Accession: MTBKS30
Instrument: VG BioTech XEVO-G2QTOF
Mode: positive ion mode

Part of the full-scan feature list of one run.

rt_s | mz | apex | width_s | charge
485 | 648.204 | 1.6e2 | 4 | -
485 | 158.001 | 5.0e2 | 3 | -
485 | 147.932 | 1.6e2 | 2 | -
485 | 224.165 | 3.5e2 | 9 | -
485 | 158.987 | 1.4e2 | 1 | -
486 | 158.958 | 2.9e2 | 4 | -
486 | 492.251 | 2.6e2 | 1 | -
486 | 176.094 | 1.3e2 | 4 | -
486 | 547.218 | 3.2e2 | 1 | 1
486 | 90.509 | 1.8e2 | 2 | -
486 | 129.125 | 2.8e2 | 1 | -
486 | 527.184 | 2.1e2 | 6 | -
486 | 219.175 | 1.3e2 | 1 | -
487 | 547.208 | 3.8e2 | 4 | 1
487 | 269.215 | 1.6e2 | 2 | -
487 | 432.233 | 3.5e2 | 1 | -
487 | 213.185 | 1.3e2 | 4 | -
487 | 131.535 | 1.9e2 | 4 | -
487 | 147.928 | 1.6e2 | 1 | -
487 | 195.994 | 1.6e2 | 5 | -
487 | 511.203 | 1.3e2 | 4 | -
487 | 554.308 | 2.9e2 | 3 | -
487 | 432.216 | 2.8e2 | 3 | -
487 | 165.982 | 1.5e2 | 4 | -
487 | 90.505 | 3.7e2 | 5 | -
487 | 163.042 | 3.4e2 | 4 | -
487 | 129.128 | 3.2e2 | 3 | -
487 | 295.228 | 2.1e2 | 4 | -
487 | 190.959 | 2.1e2 | 3 | -
487 | 148.058 | 1.8e2 | 4 | -
487 | 279.225 | 1.3e2 | 3 | -
488 | 113.017 | 2.5e2 | 3 | -
488 | 171.151 | 1.8e2 | 2 | -
488 | 547.194 | 1.3e2 | 3 | -
488 | 158.966 | 2.7e2 | 3 | -
488 | 355.103 | 1.8e2 | 3 | -
489 | 186.984 | 2.6e2 | 4 | -
489 | 491.239 | 2.3e2 | 3 | -
490 | 449.103 | 2.4e2 | 3 | -
490 | 130.049 | 2.1e2 | 2 | -
